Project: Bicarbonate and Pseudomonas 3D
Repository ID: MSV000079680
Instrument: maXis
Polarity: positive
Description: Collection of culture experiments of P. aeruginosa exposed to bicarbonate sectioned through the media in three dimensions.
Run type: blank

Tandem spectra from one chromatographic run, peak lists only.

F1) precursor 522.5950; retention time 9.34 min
strong (>30%): 522.5949
medium (5-30%): 102.0920 110.1023 121.0666 121.1060 125.0866 149.0889 184.0761 185.0747 201.1026 202.8654 215.0909 241.0900 251.0834 251.8683 254.2272 270.3186 283.2539 284.2517 286.1853 286.3131 336.1860 352.3203 354.1584 373.2858 381.9885 417.3472 419.3353 465.1683 469.0562 476.3339 479.3582 480.5114 481.7722
weak (<5%): 155.0649 282.2879

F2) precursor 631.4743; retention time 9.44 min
strong (>30%): 631.4765
medium (5-30%): 98.0280 151.0712 156.0293 156.0666 174.0749 199.1062 203.0948 205.0428 250.1898 262.2511 264.2636 265.1886 281.1436 293.1885 295.1488 299.1200 307.1838 307.2709 327.1507 327.2837 329.3583 356.0726 359.3018 392.3177 407.2410 425.4182 441.3241 455.2458 464.7698 539.8417 551.1976 589.3955 628.4444 629.4105 629.4603

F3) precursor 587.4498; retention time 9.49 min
strong (>30%): 587.4487
medium (5-30%): 95.0885 107.0515 124.0883 143.1045 184.0771 202.0821 245.0664 246.1193 251.1687 252.1573 255.2300 261.1805 266.9558 275.0446 289.9913 290.2215 291.1874 305.2535 307.1899 307.2711 309.1626 319.2393 333.2806 334.2066 355.2818 360.3768 377.2987 394.7708 405.2221 412.3072 419.2339 422.2715 539.3850 573.4547 584.5704

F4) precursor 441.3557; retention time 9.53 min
strong (>30%): 441.3530
medium (5-30%): 95.0884 121.0922 123.1115 125.0934 134.0706 144.9915 156.1014 161.1029 165.0909 167.0840 171.1475 175.1467 179.0723 184.0675 187.1493 191.0938 199.0755 216.0921 226.2488 239.0544 244.0902 253.0592 255.2045 266.1639 298.2544 308.1428 323.3187 327.0645 330.1237 345.2672 362.3415 369.2721 438.5049 439.1513 439.5070

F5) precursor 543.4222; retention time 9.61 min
strong (>30%): 543.4248
medium (5-30%): 82.0652 93.0640 109.0682 112.0086 178.1345 184.0698 185.0829 187.0514 205.1168 237.1527 248.1347 256.0371 263.0791 263.1274 264.2604 265.2566 291.2280 298.1548 314.1488 315.1678 321.2311 324.1877 345.2597 370.9087 379.2353 389.8806 421.2426 427.3310 463.3911 487.3557 488.2249 494.3535 501.3922 541.3645 541.4665

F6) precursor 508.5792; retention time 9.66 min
strong (>30%): 508.5775
medium (5-30%): 95.0846 101.0753 109.1014 133.0782 137.0911 141.0927 148.0790 173.1321 184.0719 224.0804 225.9858 245.0165 247.0619 249.2287 254.2852 256.2662 258.2799 264.2810 274.0565 278.1720 282.3138 283.2541 286.3119 301.1450 309.2848 351.2245 396.2372 398.4521 415.3924 439.3096 443.3644 445.2289 459.3777 461.3428 492.5300

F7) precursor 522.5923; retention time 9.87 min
strong (>30%): 522.5958
medium (5-30%): 124.0814 270.3175
weak (<5%): 95.0889 101.0739 109.0265 109.0991 137.1281 155.0845 164.1012 196.0854 207.0226 213.1245 233.1622 245.1405 252.1773 259.7299 261.2072 268.2969 270.2774 271.3034 278.9710 284.2982 293.1608 298.1303 320.1484 323.3359 382.3261 429.3378 441.3590 460.4084 480.5132 481.5055 494.2642 519.5751 520.5732

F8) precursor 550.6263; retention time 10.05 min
strong (>30%): 550.6237
medium (5-30%): 97.0660 101.0783 123.0784 130.0912 149.0890 162.1441 179.1399 184.0675 185.0829 187.0025 189.1670 195.1073 197.1478 209.1132 212.1944 213.1889 214.0887 214.2464 216.0600 227.0568 242.1809 270.2493 281.1870 294.2549 298.3127 298.3450 308.2614 310.3764 339.3315 398.2815 435.3854 451.3819 492.5545 501.4046 501.4368

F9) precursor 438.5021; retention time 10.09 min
strong (>30%): 438.5050
medium (5-30%): 99.0798 101.0683 101.9976 116.0820 119.0898 135.1155 157.0690 159.1635 161.1014 163.1454 175.1177 179.1095 192.0071 193.1630 201.1449 223.1173 233.2172 237.8204 240.2298 242.2818 243.2958 253.1382 282.9597 285.1775 293.2804 294.1082 299.1407 328.7021 353.1417 381.2159 391.3380 405.3717 418.3794 423.2726 425.2133

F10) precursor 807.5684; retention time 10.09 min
strong (>30%): 184.0725
medium (5-30%): 184.0270 184.1032 185.0739 268.1294 473.3800 478.3579 503.2009 625.5101 661.6044 807.5707
weak (<5%): 149.0041 227.2056 233.0655 265.2889 268.0025 283.9938 293.1613 311.0140 383.2679 390.3438 392.3177 396.7596 469.3492 471.3322 472.2519 481.3754 496.3265 577.4884 623.5528 662.6274 742.5656 749.4661 785.2213 803.4547 804.4710

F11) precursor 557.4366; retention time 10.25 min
strong (>30%): 557.4374
medium (5-30%): 87.0436 101.0682 107.0535 124.0847 144.0833 149.1302 158.1044 169.1172 176.0843 182.0879 185.0422 199.0641 207.1325 211.0896 214.9859 222.1532 223.0934 243.1375 260.1564 273.2638 296.2904 317.2815 327.1757 331.1643 331.2186 347.3199 359.0041 409.3294 421.2709 457.3941 479.4234 513.3804 554.8809 555.3773 555.5225

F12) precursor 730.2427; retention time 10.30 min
strong (>30%): 184.0738
medium (5-30%): 104.1043 132.0986 145.9961 183.1168 185.0758 186.0740 197.2259 221.0940 225.8782 231.1214 249.2130 279.2737 287.0133 291.2993 293.2873 323.6977 350.2566 350.2900 355.0681 359.0186 359.0534 361.0222 369.2683 385.0368 406.2790 407.2733 445.1397 445.2017 461.3737 514.0270 543.4839 592.6577 601.5268 667.4833 727.1228

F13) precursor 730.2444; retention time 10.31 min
strong (>30%): 184.0738
medium (5-30%): 86.0931 161.1357 224.0663 237.1618 254.2178 278.9615 291.1873 300.0593 321.1491 329.8167 338.2851 341.0069 346.0025 346.2688 356.0701 371.0986 373.1110 429.0869 430.1255 431.0927 441.2323 456.2303 467.0954 468.3292 508.9873 509.2250 558.4079 581.3450 587.5380 589.5066 591.5258 591.5837 594.9486 695.5016 726.6457

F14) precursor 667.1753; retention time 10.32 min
strong (>30%): 225.0427 341.0184 359.0277 429.0925
medium (5-30%): 147.0662 149.0416 149.0623 167.0553 221.0826 222.0899 223.0898 226.0426 227.0336 239.0955 266.9991 267.9960 281.0511 285.0096 286.0064 287.0042 295.1047 299.0602 317.7314 342.0217 343.0024 355.0712 356.0659 359.0824 360.0280 361.0257 362.0261 400.9829 418.9947 430.0886 431.0885 475.0014

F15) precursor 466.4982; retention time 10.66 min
strong (>30%): 466.5020
medium (5-30%): 85.1055 88.0736 100.1113 101.0708 214.2220 229.2425 242.2451 242.2846
weak (<5%): 85.0670 97.0308 107.0844 111.1206 121.0229 124.0904 133.0850 144.1382 151.1494 157.0864 159.0231 159.1585 167.0736 182.1523 187.1928 201.1055 227.0388 240.2729 247.0618 256.2641 270.2812 312.3306 347.0681 432.0115 434.3366 440.8189 462.5313

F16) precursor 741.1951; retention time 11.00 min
strong (>30%): 149.0448 281.0548 299.0606 300.0605 355.0729 359.0270 603.5287
medium (5-30%): 98.0753 147.0652 167.0555 221.0884 222.0831 225.0410 239.0962 240.0932 282.0462 285.0088 295.1034 301.0553 306.0057 327.9633 341.0199 341.0570 342.0121 347.9949 357.0644 359.1063 360.0281 378.0482 415.0339 417.0340 429.0884 430.0908 476.0005 601.5203 604.5477

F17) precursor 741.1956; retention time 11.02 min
strong (>30%): 149.0439 167.0571 239.0936 281.0520 299.0610 300.0609 341.0166 355.0692 359.0327 360.0279 415.0353
medium (5-30%): 147.0662 147.8929 221.0849 222.0837 225.0469 226.0480 282.0539 283.0484 285.0404 300.1085 301.0604 302.0654 326.9692 359.0793 361.0251 416.0373 417.0319 418.9956 429.0835 430.0950 431.0875 503.1145 504.1169 505.0966 603.5255

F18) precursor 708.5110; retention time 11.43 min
strong (>30%): 495.2688 496.2697 551.3285 552.3370 607.3940 608.3906 663.4476 664.4610
medium (5-30%): 148.9799 167.0712 227.2037 233.0838 255.2204 291.2247 300.1869 301.0692 301.2589 309.1381 343.2352 349.2307 383.1903 389.1707 439.1994 468.5661 470.1336 496.3160 551.4266 553.4403 569.3212 609.3926 610.4128 663.6157 663.6516 665.4774 706.4606 708.5103

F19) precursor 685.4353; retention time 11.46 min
strong (>30%): 685.4359
medium (5-30%): 429.0744 609.4006
weak (<5%): 118.0867 133.0828 134.9883 216.7677 223.0647 225.0635 267.0046 281.0473 295.0978 297.0954 299.0602 315.2704 328.9006 338.9290 339.3097 344.0606 355.0691 355.1058 356.0786 359.0158 371.1042 381.3210 391.2911 431.1736 445.1272 454.0975 489.2315 492.5390 508.2390 519.5990 608.3912 665.4600 683.5421

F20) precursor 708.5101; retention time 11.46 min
strong (>30%): 495.2632 496.2637 551.3280 552.3374 607.3964 663.4554 664.4514
medium (5-30%): 115.0756 184.0703 221.0025 269.3026 320.2310 335.1448 336.1463 343.2094 355.2519 379.2123 380.7816 383.1358 427.3025 439.2053 441.3203 469.4443 497.2759 545.0829 553.3257 563.7240 606.7009 608.3888 609.3986 610.3766 663.5817 665.5173 705.4166 706.5007 708.5166

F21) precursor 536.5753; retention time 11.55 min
strong (>30%): 536.5743
medium (5-30%): 282.2843 284.2973
weak (<5%): 80.9489 102.0911 107.0864 109.0992 121.1081 166.1165 170.0517 184.1024 209.1532 214.1124 226.2546 237.0148 264.2731 267.1146 268.2659 277.1217 280.3041 280.8769 285.2951 286.3033 323.2040 326.3401 327.3554 330.2136 344.2113 350.1855 363.8297 395.2087 410.4601 426.7873 447.2481 533.3995 534.5646

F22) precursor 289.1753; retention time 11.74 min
strong (>30%): 146.0612 148.0851 175.0627
medium (5-30%): 83.0532 90.0476 93.0660 103.0503 110.0648 123.0784 124.0861 125.0889 130.0663 134.0637 135.1167 141.1069 145.0691 146.0898 147.0567 160.1205 165.1062 166.0910 177.0564 177.0776 187.0573 187.1145 188.0731 189.0680 190.0890 200.1023 207.1460 240.2298 243.0943 243.1408 246.1816 269.1720 286.1754

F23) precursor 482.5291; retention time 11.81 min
strong (>30%): 480.5542 482.5312
medium (5-30%): 101.0752 104.0600 119.0632 123.0964 124.0881 146.0374 161.1286 177.1628 179.1021 194.0791 215.1879 226.2525 227.1204 231.2554 240.2644 253.1074 254.2869 255.2796 259.2828 269.0652 274.9431 282.3169 283.3206 327.1949 327.3135 329.0636 344.9727 436.3370 437.2035 448.4066 463.4138 464.5174 465.5151 480.3035

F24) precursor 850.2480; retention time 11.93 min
strong (>30%): 223.0643 355.0678 356.0677 359.0278 371.0996 429.0890
medium (5-30%): 145.1540 147.0757 149.0405 224.0609 229.0645 239.0948 240.0999 269.9775 281.0486 285.0112 288.2364 297.0844 299.0656 301.0540 319.1674 353.2083 357.0615 360.0312 361.0302 372.1007 372.1660 373.0996 415.0340 417.0146 430.0844 431.0928 445.1185 446.1204 520.1368 521.1437

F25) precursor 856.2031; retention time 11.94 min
strong (>30%): 223.0627 299.0645 302.0547 355.0660 357.0659 373.0991 856.2100
medium (5-30%): 162.9902 207.0282 217.1097 225.0539 259.9124 282.0537 285.0453 297.0728 298.0807 301.0543 303.0155 354.9512 356.0718 358.0658 359.0355 362.0267 371.0968 372.1122 374.0785 431.0837 432.0956 433.0814 434.0789 446.1346 447.1022 447.1331 461.9065 505.0833 796.0460

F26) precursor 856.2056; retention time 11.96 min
strong (>30%): 355.0660 356.0659 357.0655 856.2107
medium (5-30%): 134.9856 223.0621 223.1019 227.0426 239.0876 286.0118 297.0777 299.0602 300.0610 301.1638 334.3945 352.8794 355.8306 356.1130 358.0727 359.0209 359.0652 360.0327 371.0936 372.1043 373.0972 374.0903 429.0906 430.0814 431.0910 432.0791 445.1158 446.1169 447.1125 448.1153 505.0786 559.4780

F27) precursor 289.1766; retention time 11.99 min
strong (>30%): 123.0804 147.0661 164.1241 175.0607
medium (5-30%): 67.9158 81.8689 82.0543 82.9878 105.0656 107.0821 119.0713 121.1036 124.0825 126.0933 130.0677 136.0988 137.1024 145.0750 146.0919 148.0953 159.0479 166.0899 172.0715 174.0720 174.1271 176.0570 188.0680 188.1074 200.1085 201.1418 202.0873 233.1835 243.1776 248.1123 260.1400 272.2294

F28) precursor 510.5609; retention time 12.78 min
strong (>30%): 268.2959 508.5811 510.5649
medium (5-30%): 90.9763 109.1161 116.0523 137.1215 142.9359 197.0811 203.0159 213.1107 214.2468 216.0925 224.2384 227.2519 254.2857 255.2833 256.3111 258.2785 282.3167 286.3056 287.1923 305.2469 318.7923 333.0342 367.4148 368.1772 368.4328 373.1649 417.3440 461.4256 464.2780 492.5525 493.5509 508.3292 508.7102

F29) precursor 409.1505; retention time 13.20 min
strong (>30%): 227.0338 268.0620 270.0597
medium (5-30%): 118.9696 124.0855 134.9997 135.1198 139.0014 140.9888 147.0837 159.9846 161.0917 183.1436 186.0088 200.8574 204.0165 210.0142 212.0105 214.0107 221.1737 224.0207 228.0175 229.0131 230.1217 251.0335 253.0298 255.0209 269.0598 271.0602 309.0903 309.1203 310.0794 311.0876 314.2887 323.0004 363.1552

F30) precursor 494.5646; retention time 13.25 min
strong (>30%): 494.5645
medium (5-30%): 79.9539 83.0838 99.1132 113.1346 126.0531 143.0137 158.9952 161.0874 184.0698 184.1264 190.1027 195.9267 199.0301 203.9196 242.2762 244.9070 259.0062 260.8875 268.0637 268.2948 270.3172 293.1709 303.1656 313.1695 321.1734 338.2624 382.2443 395.7892 399.3007 404.9329 416.0358 435.8449 437.7101 439.8420 442.1086

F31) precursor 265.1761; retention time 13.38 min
strong (>30%): 124.0865 148.0860 165.1126
medium (5-30%): 82.9789 93.0430 98.9710 105.0393 107.0608 113.9609 121.0786 123.0784 130.9746 134.0706 136.9294 142.9499 149.0841 150.0614 156.8922 164.9096 165.9195 166.1178 174.9100 183.0764 187.0541 189.1026 194.0896 202.8683 207.1222 207.1496 209.1189 225.0753 226.1160 240.0758 240.8773 247.8092 250.8537

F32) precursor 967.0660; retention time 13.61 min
strong (>30%): 922.0142 923.0112
medium (5-30%): 103.9543 136.0782 169.0579 174.0042 202.8882 232.9320 248.8554 248.9118 250.9418 262.9340 266.8875 292.9265 315.9306 323.9086 333.1462 500.7604 551.2724 569.1404 612.9788 634.6788 715.5593 722.0717 733.2352 764.5276 809.1065 823.5089 823.9938 842.5327 850.1196 856.2334 889.0087 916.6010 922.2139 939.1003

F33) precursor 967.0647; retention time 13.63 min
strong (>30%): 922.0115
medium (5-30%): 90.9003 109.0951 135.0505 159.9745 207.9333 210.9885 221.9726 228.8935 230.8856 248.9023 266.9101 267.8723 271.0242 289.9166 306.8912 365.8307 481.8639 483.1257 495.1314 752.5981 766.6669 773.7611 786.7147 799.7307 801.0297 801.8851 807.2244 818.5079 830.3106 832.2592 856.0353 922.7444 923.0068 923.1177 928.4521

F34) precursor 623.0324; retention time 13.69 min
strong (>30%): 160.0826 204.8976 205.9916 206.8741 259.8935 264.8713 291.9678 314.9771 332.9936 333.9534 336.9700 347.8127 351.9659 373.6699 397.7894 408.2041 413.9713 434.8336 444.0633 454.3553 456.7482 466.8331 472.6923 478.0009 478.2750 507.2530 518.4390 530.0326 530.9327 540.0082 541.0033 558.0151 578.7068 582.5338 610.1617 620.7243

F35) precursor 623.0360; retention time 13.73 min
strong (>30%): 266.9037 623.0298
medium (5-30%): 152.9337 211.9628 235.0361 246.8619 268.8851 272.8796 379.0650 392.8574 435.7214 466.7733 467.1470 468.2303 486.2505 489.7634 494.2342 497.0487 497.1993 502.3630 505.8128 511.3849 516.1021 518.8558 525.4146 529.2351 530.7590 536.7520 542.5563 544.1409 557.2343 557.7928 562.7896 563.2849 571.6423 614.7863

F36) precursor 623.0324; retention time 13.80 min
strong (>30%): 48.0504 123.9930 175.0098 229.9202 230.9189 327.9601 374.1967 393.0110 395.4659 409.2491 415.9899 416.9900 430.2203 433.8438 441.8086 444.9855 449.7700 458.7003 459.7184 478.0015 478.2970 478.9797 487.2459 498.7296 510.5042 510.7512 514.4641 521.6940 540.0057 540.9831 547.5914 548.1357 558.0170 607.1754 621.1357 623.0286

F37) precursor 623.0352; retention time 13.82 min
strong (>30%): 385.8448 454.8052 493.9164 504.0712 536.1815 536.2413 562.7476 623.0289
medium (5-30%): 74.0405 152.9290 232.0896 248.0942 383.2604 431.9789 442.1266 471.8982 475.7707 487.7379 498.4194 509.4857 512.2487 512.3972 518.7521 528.9200 538.7667 540.0085 541.0068 548.2620 551.8470 552.1739 556.8359 560.2559 565.7600 572.6935 616.9326 620.1113

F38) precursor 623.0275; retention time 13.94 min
strong (>30%): 136.0572 150.0491 256.9346 271.0208 274.9289 333.9591 343.1316 353.9488 382.8202 393.9704 415.9756 426.3040 451.8124 455.9813 472.1479 475.5705 475.9851 477.9853 478.9838 511.4205 512.7018 530.5845 540.0153 540.2803 558.0074 623.0284
medium (5-30%): 125.9953 151.1420 285.9499 331.9533 347.1901 349.9735 350.9357 412.9729 510.7733 536.4660

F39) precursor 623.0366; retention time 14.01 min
strong (>30%): 123.1161 177.0568 262.9861 285.9574 312.9352 349.9514 354.9565 359.7700 371.9706 374.9323 390.8475 395.3086 397.7905 410.2076 414.9841 420.7663 442.7752 443.5410 457.9822 466.7785 476.0315 476.2353 477.9938 483.3148 492.7338 499.9433 505.8675 510.1999 517.7708 519.8082 530.7325 531.6763 540.0115 558.0944 602.0106 623.0297
